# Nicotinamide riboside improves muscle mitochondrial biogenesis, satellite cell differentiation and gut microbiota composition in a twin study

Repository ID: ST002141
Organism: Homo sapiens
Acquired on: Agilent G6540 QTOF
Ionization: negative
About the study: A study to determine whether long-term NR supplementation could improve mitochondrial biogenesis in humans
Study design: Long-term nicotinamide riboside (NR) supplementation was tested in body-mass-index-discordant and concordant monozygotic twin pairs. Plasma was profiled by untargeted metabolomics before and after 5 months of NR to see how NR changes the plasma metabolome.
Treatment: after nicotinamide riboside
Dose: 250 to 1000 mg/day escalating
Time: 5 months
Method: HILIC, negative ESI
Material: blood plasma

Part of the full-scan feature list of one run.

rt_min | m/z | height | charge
3.42 | 585.000 | 1.1e3 | -
3.42 | 378.998 | 1.1e3 | -
3.42 | 370.997 | 1.1e3 | -
3.42 | 600.999 | 1.1e3 | -
3.42 | 483.002 | 1.0e3 | -
3.42 | 570.999 | 1.0e3 | -
3.42 | 341.000 | 1.0e3 | -
3.42 | 614.998 | 1.0e3 | -
3.42 | 592.997 | 1.0e3 | -
3.42 | 513.001 | 9.7e2 | -
3.42 | 420.992 | 9.7e2 | -
3.42 | 484.556 | 9.4e2 | -
3.42 | 685.000 | 9.2e2 | -
3.42 | 596.999 | 8.9e2 | -
3.42 | 863.000 | 8.7e2 | -
3.42 | 957.001 | 8.7e2 | -
3.42 | 797.011 | 8.4e2 | -
3.42 | 809.014 | 8.2e2 | -
3.42 | 753.001 | 8.2e2 | -
3.42 | 346.996 | 8.2e2 | -
3.43 | 455.001 | 1.1e3 | -
3.43 | 484.994 | 1.1e3 | -
3.43 | 434.999 | 1.0e3 | -
3.43 | 540.997 | 1.0e3 | -
3.43 | 552.996 | 1.0e3 | -
3.43 | 336.993 | 1.0e3 | -
3.43 | 705.002 | 1.0e3 | -
3.43 | 581.000 | 9.9e2 | -
3.43 | 526.995 | 9.8e2 | -
3.43 | 460.999 | 9.7e2 | -
3.43 | 745.004 | 9.4e2 | -
3.43 | 380.997 | 9.2e2 | -
3.43 | 538.994 | 8.7e2 | -
3.43 | 720.996 | 8.7e2 | -
3.43 | 727.005 | 8.6e2 | -
3.43 | 554.494 | 8.5e2 | -
3.43 | 834.999 | 8.2e2 | -
3.43 | 719.007 | 8.0e2 | -
3.44 | 482.996 | 1.2e3 | -
3.44 | 352.991 | 1.2e3 | -
3.44 | 342.987 | 1.1e3 | -
3.44 | 448.999 | 1.1e3 | -
3.44 | 496.997 | 1.0e3 | -
3.44 | 764.997 | 1.0e3 | -
3.44 | 414.997 | 9.6e2 | -
3.44 | 785.003 | 8.7e2 | -
3.44 | 661.007 | 8.7e2 | -
3.44 | 298.996 | 8.6e2 | -
3.44 | 294.990 | 8.3e2 | -
3.44 | 136.863 | 8.3e2 | -
3.44 | 507.004 | 7.8e2 | -
3.45 | 492.996 | 1.1e3 | -
3.45 | 384.990 | 1.1e3 | -
3.45 | 568.999 | 1.1e3 | -
3.45 | 516.998 | 1.0e3 | -
3.45 | 533.001 | 1.0e3 | -
3.45 | 520.996 | 1.0e3 | -
3.45 | 268.990 | 9.8e2 | -
3.45 | 413.003 | 9.7e2 | -
3.45 | 316.986 | 9.3e2 | -
3.45 | 696.996 | 8.6e2 | -
3.45 | 290.991 | 8.6e2 | -
3.45 | 542.991 | 8.5e2 | -
3.45 | 402.991 | 8.3e2 | -
3.45 | 643.003 | 8.2e2 | -
3.45 | 757.009 | 8.2e2 | -
3.45 | 330.989 | 8.1e2 | -
3.45 | 228.990 | 8.0e2 | -
3.46 | 587.004 | 1.2e3 | -
3.46 | 388.996 | 8.4e2 | -
3.47 | 456.996 | 1.2e3 | -
3.47 | 464.997 | 1.1e3 | -
3.47 | 386.993 | 1.1e3 | -
3.47 | 550.997 | 1.1e3 | -
3.47 | 791.002 | 1.0e3 | -
3.47 | 365.005 | 9.6e2 | -
3.47 | 471.001 | 9.6e2 | -
3.47 | 474.998 | 9.1e2 | -
3.47 | 732.999 | 8.7e2 | -
3.47 | 236.980 | 8.1e2 | -
3.47 | 773.004 | 8.1e2 | -
3.48 | 576.999 | 1.1e3 | -
3.48 | 332.997 | 1.0e3 | -
3.48 | 262.993 | 1.0e3 | -
3.48 | 616.999 | 9.6e2 | -
3.48 | 687.002 | 9.5e2 | -
3.48 | 366.995 | 9.3e2 | -
3.48 | 805.007 | 8.9e2 | -
3.48 | 563.006 | 8.8e2 | -
3.48 | 723.007 | 7.9e2 | -
3.49 | 430.998 | 1.2e3 | -
3.49 | 466.993 | 1.0e3 | -
3.49 | 546.995 | 9.8e2 | -
3.49 | 462.997 | 9.4e2 | -
3.49 | 620.993 | 8.4e2 | -
3.49 | 230.988 | 7.8e2 | -
3.50 | 594.993 | 1.2e3 | -
3.50 | 508.995 | 1.1e3 | -
3.50 | 400.995 | 1.1e3 | -
3.50 | 515.285 | 1.1e3 | -
3.50 | 610.996 | 9.7e2 | -
3.50 | 462.175 | 9.1e2 | -
3.50 | 606.996 | 8.4e2 | -
3.51 | 444.996 | 1.2e3 | -
3.51 | 346.993 | 1.0e3 | -
3.51 | 462.179 | 9.5e2 | -
3.51 | 312.994 | 9.0e2 | -
3.51 | 486.996 | 8.8e2 | -
3.51 | 442.992 | 8.0e2 | -
3.51 | 867.004 | 7.8e2 | -
3.52 | 436.994 | 1.1e3 | -
3.52 | 382.992 | 1.1e3 | -
3.52 | 693.004 | 8.9e2 | -
3.52 | 588.994 | 7.9e2 | -
3.52 | 320.997 | 7.9e2 | -
3.53 | 434.991 | 1.2e3 | -
3.53 | 306.999 | 1.2e3 | -
3.53 | 678.992 | 1.1e3 | -
3.53 | 420.998 | 9.9e2 | -
3.53 | 438.998 | 9.7e2 | -
3.53 | 370.995 | 8.4e2 | -
3.53 | 653.000 | 8.4e2 | -
3.53 | 498.994 | 8.0e2 | -
3.53 | 658.996 | 7.9e2 | -
3.53 | 683.004 | 7.8e2 | -
3.54 | 566.996 | 1.1e3 | -
3.54 | 318.984 | 1.1e3 | -
3.54 | 296.997 | 1.1e3 | -
3.54 | 468.990 | 9.1e2 | -
3.54 | 621.000 | 8.4e2 | -
3.55 | 418.993 | 1.2e3 | -
3.55 | 336.992 | 1.2e3 | -
3.55 | 701.001 | 8.3e2 | -
3.56 | 416.999 | 1.2e3 | -
3.56 | 356.994 | 1.1e3 | -
3.56 | 530.994 | 1.1e3 | -
3.56 | 478.991 | 1.0e3 | -
3.56 | 302.989 | 1.0e3 | -
3.56 | 715.002 | 9.3e2 | -
3.56 | 648.995 | 9.0e2 | -
3.56 | 274.995 | 8.9e2 | -
3.56 | 694.995 | 8.2e2 | -
3.57 | 408.994 | 1.2e3 | -
3.57 | 482.997 | 9.9e2 | -
3.57 | 412.996 | 8.9e2 | -
3.57 | 288.996 | 8.1e2 | -
3.58 | 618.998 | 1.0e3 | -
3.58 | 698.998 | 9.2e2 | -
3.58 | 576.993 | 8.2e2 | -
3.58 | 921.005 | 8.2e2 | -
3.60 | 384.996 | 1.2e3 | -
3.60 | 450.998 | 1.2e3 | -
3.60 | 262.993 | 1.1e3 | -
3.60 | 602.997 | 8.7e2 | -
3.60 | 506.997 | 8.7e2 | -
3.60 | 728.999 | 8.6e2 | -
3.61 | 524.997 | 1.0e3 | -
3.61 | 394.997 | 8.4e2 | -
3.61 | 589.001 | 8.1e2 | -
3.62 | 536.999 | 1.0e3 | -
3.62 | 366.989 | 9.1e2 | -
3.63 | 426.991 | 1.2e3 | -
3.63 | 454.997 | 1.1e3 | -
3.63 | 474.994 | 1.1e3 | -
3.63 | 751.003 | 8.5e2 | -
3.63 | 296.993 | 8.2e2 | -
3.64 | 434.996 | 1.2e3 | -
3.64 | 398.998 | 1.1e3 | -
3.64 | 559.004 | 8.9e2 | -
3.64 | 795.006 | 8.3e2 | -
3.64 | 692.996 | 8.0e2 | -
3.65 | 502.996 | 1.2e3 | -
3.65 | 572.999 | 1.1e3 | -
3.65 | 392.992 | 1.0e3 | -
3.65 | 518.997 | 9.0e2 | -
3.65 | 230.990 | 8.9e2 | -
3.65 | 584.994 | 8.8e2 | -
3.65 | 653.000 | 8.3e2 | -
3.65 | 693.012 | 7.9e2 | -
3.66 | 522.998 | 1.2e3 | -
3.66 | 547.002 | 1.0e3 | -
3.66 | 480.995 | 1.0e3 | -
3.66 | 553.001 | 9.8e2 | -
3.66 | 510.998 | 9.6e2 | -
3.66 | 402.995 | 9.6e2 | -
3.66 | 460.995 | 9.3e2 | -
3.66 | 740.996 | 9.0e2 | -
3.66 | 716.994 | 9.0e2 | -
3.66 | 531.001 | 8.8e2 | -
3.67 | 294.989 | 1.1e3 | -
3.67 | 617.005 | 1.0e3 | -
3.67 | 316.987 | 8.9e2 | -
3.67 | 424.998 | 8.6e2 | -
3.67 | 561.001 | 8.2e2 | -
3.68 | 627.000 | 1.1e3 | -
3.68 | 334.991 | 1.0e3 | -
3.68 | 524.995 | 1.0e3 | -
3.68 | 360.993 | 8.8e2 | -
3.68 | 901.010 | 8.7e2 | -
3.68 | 807.003 | 8.6e2 | -
3.68 | 448.992 | 8.5e2 | -
3.68 | 783.005 | 8.2e2 | -
3.68 | 745.002 | 7.8e2 | -
3.69 | 458.994 | 1.2e3 | -
3.69 | 538.997 | 1.0e3 | -
3.69 | 346.994 | 9.1e2 | -
3.69 | 382.996 | 9.0e2 | -
3.69 | 428.997 | 8.8e2 | -
3.69 | 405.003 | 8.5e2 | -
3.69 | 915.017 | 8.4e2 | -
3.70 | 548.997 | 1.2e3 | -
3.70 | 446.995 | 9.2e2 | -
3.70 | 804.998 | 8.7e2 | -
3.70 | 250.994 | 8.5e2 | -
3.70 | 660.996 | 8.4e2 | -
3.70 | 574.997 | 7.8e2 | -
3.71 | 354.992 | 1.2e3 | -
3.71 | 468.995 | 1.1e3 | -
3.71 | 694.997 | 9.2e2 | -
3.71 | 470.990 | 8.8e2 | -
3.71 | 290.994 | 8.8e2 | -
3.71 | 711.000 | 8.7e2 | -
3.71 | 953.007 | 8.1e2 | -
3.71 | 340.998 | 8.1e2 | -
3.72 | 514.998 | 1.1e3 | -
3.72 | 366.996 | 9.6e2 | -
3.72 | 713.002 | 9.2e2 | -
3.72 | 256.990 | 8.3e2 | -
3.73 | 414.996 | 1.1e3 | -
3.73 | 332.998 | 1.1e3 | -
3.73 | 564.999 | 1.1e3 | -
3.73 | 357.056 | 8.9e2 | -
3.74 | 450.991 | 1.2e3 | -
3.74 | 304.991 | 1.1e3 | -
3.74 | 346.992 | 9.4e2 | -
3.74 | 512.995 | 9.2e2 | -
3.74 | 580.999 | 9.1e2 | -
3.74 | 496.996 | 8.7e2 | -
3.74 | 755.005 | 8.5e2 | -
3.74 | 322.990 | 8.3e2 | -
3.74 | 608.993 | 8.2e2 | -
3.74 | 753.009 | 8.1e2 | -
3.75 | 259.000 | 1.1e3 | -
3.75 | 618.995 | 8.8e2 | -
3.75 | 679.000 | 8.6e2 | -
3.75 | 558.994 | 8.6e2 | -
3.75 | 284.996 | 8.3e2 | -
3.75 | 487.003 | 8.1e2 | -
3.75 | 681.010 | 8.0e2 | -
3.75 | 885.001 | 7.9e2 | -
3.76 | 388.995 | 1.2e3 | -
3.76 | 378.996 | 9.0e2 | -
3.76 | 240.989 | 8.8e2 | -
3.76 | 364.993 | 8.4e2 | -
3.77 | 552.999 | 1.1e3 | -
3.77 | 657.002 | 1.0e3 | -
3.77 | 643.006 | 8.1e2 | -
3.78 | 404.997 | 1.0e3 | -
3.78 | 528.993 | 9.2e2 | -
3.78 | 743.006 | 8.5e2 | -
3.78 | 701.004 | 8.5e2 | -
3.78 | 560.995 | 8.3e2 | -
3.78 | 588.993 | 8.2e2 | -
3.79 | 465.001 | 1.0e3 | -
3.79 | 671.002 | 1.0e3 | -
3.79 | 757.010 | 8.5e2 | -
3.79 | 925.007 | 7.9e2 | -
3.80 | 400.995 | 1.1e3 | -
3.80 | 449.001 | 1.1e3 | -
3.80 | 474.991 | 9.9e2 | -
3.80 | 582.996 | 9.7e2 | -
3.81 | 563.001 | 1.2e3 | -
3.81 | 506.994 | 9.1e2 | -
3.81 | 362.991 | 9.0e2 | -
3.81 | 579.000 | 8.7e2 | -
3.81 | 625.003 | 8.6e2 | -
3.81 | 601.008 | 8.6e2 | -
3.81 | 748.997 | 8.4e2 | -
3.82 | 406.994 | 1.1e3 | -
3.82 | 342.992 | 9.8e2 | -
3.82 | 292.991 | 9.0e2 | -
3.82 | 272.997 | 8.9e2 | -
3.82 | 667.000 | 8.7e2 | -
3.82 | 298.995 | 8.6e2 | -
3.83 | 432.996 | 1.1e3 | -
3.83 | 526.999 | 9.1e2 | -
3.83 | 519.002 | 8.9e2 | -
3.83 | 769.002 | 8.4e2 | -
3.84 | 370.995 | 1.0e3 | -
3.84 | 228.992 | 9.5e2 | -
3.84 | 609.006 | 9.1e2 | -
3.85 | 759.007 | 1.0e3 | -
3.85 | 677.004 | 8.7e2 | -
3.85 | 682.999 | 8.0e2 | -
3.86 | 478.997 | 1.2e3 | -
3.86 | 597.000 | 1.1e3 | -
3.86 | 548.999 | 9.5e2 | -
3.86 | 494.999 | 9.2e2 | -
3.86 | 552.995 | 8.9e2 | -
3.86 | 421.003 | 8.7e2 | -
3.86 | 274.995 | 8.6e2 | -
3.86 | 651.002 | 8.4e2 | -
3.86 | 531.000 | 8.1e2 | -
3.87 | 356.997 | 1.2e3 | -
3.87 | 482.996 | 1.1e3 | -
3.87 | 678.998 | 8.4e2 | -
3.87 | 658.993 | 8.2e2 | -
3.88 | 390.995 | 1.0e3 | -
3.88 | 406.990 | 1.0e3 | -
3.88 | 256.987 | 1.0e3 | -
3.88 | 622.998 | 1.0e3 | -
3.88 | 616.994 | 8.5e2 | -
3.89 | 418.993 | 1.2e3 | -
3.89 | 218.989 | 1.1e3 | -
3.89 | 729.011 | 9.9e2 | -
3.89 | 330.995 | 9.8e2 | -
3.89 | 348.993 | 9.6e2 | -
3.89 | 779.003 | 9.2e2 | -
3.89 | 403.001 | 8.7e2 | -
3.89 | 672.999 | 8.3e2 | -
3.90 | 296.998 | 1.1e3 | -
3.90 | 508.994 | 9.1e2 | -
3.90 | 318.994 | 8.6e2 | -
3.90 | 681.006 | 8.3e2 | -
3.91 | 456.995 | 1.1e3 | -
3.91 | 744.997 | 9.7e2 | -
3.91 | 716.996 | 9.4e2 | -
3.91 | 384.996 | 9.4e2 | -
3.92 | 250.994 | 1.2e3 | -
3.92 | 186.104 | 1.1e3 | -
3.92 | 410.996 | 1.0e3 | -
3.92 | 683.001 | 9.8e2 | -
3.92 | 644.991 | 8.7e2 | -
3.93 | 383.000 | 1.0e3 | -
3.93 | 741.000 | 9.5e2 | -
3.93 | 278.989 | 9.3e2 | -
3.93 | 444.991 | 9.1e2 | -
3.93 | 619.003 | 9.0e2 | -
3.94 | 438.997 | 1.1e3 | -
3.94 | 344.981 | 1.0e3 | -
3.94 | 490.992 | 9.2e2 | -
3.94 | 546.994 | 8.8e2 | -
3.94 | 606.996 | 8.6e2 | -
3.94 | 629.001 | 8.4e2 | -
3.94 | 626.996 | 8.1e2 | -
3.94 | 380.993 | 8.0e2 | -
3.94 | 527.007 | 7.9e2 | -
3.95 | 396.994 | 1.2e3 | -
3.95 | 424.993 | 1.1e3 | -
3.95 | 572.996 | 1.0e3 | -
3.95 | 719.003 | 8.9e2 | -
3.95 | 691.001 | 8.3e2 | -
3.96 | 455.003 | 1.1e3 | -
3.96 | 360.991 | 1.1e3 | -
3.96 | 448.992 | 1.0e3 | -
3.96 | 341.001 | 9.7e2 | -
3.96 | 460.998 | 9.5e2 | -
3.96 | 757.000 | 9.4e2 | -
3.96 | 558.994 | 9.0e2 | -
3.96 | 529.001 | 8.9e2 | -
3.97 | 721.003 | 8.6e2 | -
3.97 | 284.995 | 8.3e2 | -
3.97 | 815.011 | 8.3e2 | -
3.97 | 496.998 | 8.0e2 | -
3.98 | 500.996 | 1.1e3 | -
3.98 | 586.997 | 1.0e3 | -
3.98 | 446.998 | 1.0e3 | -
3.98 | 259.001 | 9.3e2 | -
3.98 | 785.010 | 9.0e2 | -
3.98 | 744.997 | 8.9e2 | -
3.98 | 759.002 | 8.2e2 | -
3.99 | 262.994 | 1.1e3 | -
3.99 | 608.998 | 1.0e3 | -
3.99 | 246.999 | 9.5e2 | -
3.99 | 414.991 | 8.6e2 | -
3.99 | 404.997 | 8.5e2 | -
3.99 | 677.012 | 8.4e2 | -
3.99 | 688.994 | 8.4e2 | -
4.00 | 707.003 | 9.9e2 | -
4.00 | 552.997 | 9.7e2 | -
4.00 | 511.002 | 8.9e2 | -
4.00 | 533.004 | 8.1e2 | -
4.01 | 534.998 | 1.0e3 | -
4.01 | 653.000 | 1.0e3 | -
4.01 | 518.996 | 9.8e2 | -
4.01 | 699.003 | 9.8e2 | -
4.01 | 470.997 | 9.5e2 | -
4.01 | 717.008 | 8.3e2 | -
4.01 | 765.005 | 8.1e2 | -
4.02 | 384.996 | 1.2e3 | -
4.02 | 647.002 | 1.1e3 | -
4.02 | 420.997 | 1.0e3 | -
4.02 | 551.000 | 1.0e3 | -
4.02 | 620.999 | 9.7e2 | -
4.02 | 651.004 | 9.5e2 | -
4.02 | 399.002 | 9.3e2 | -
4.02 | 322.996 | 9.1e2 | -
4.02 | 753.004 | 8.9e2 | -
4.02 | 416.993 | 8.7e2 | -
4.03 | 450.995 | 1.2e3 | -
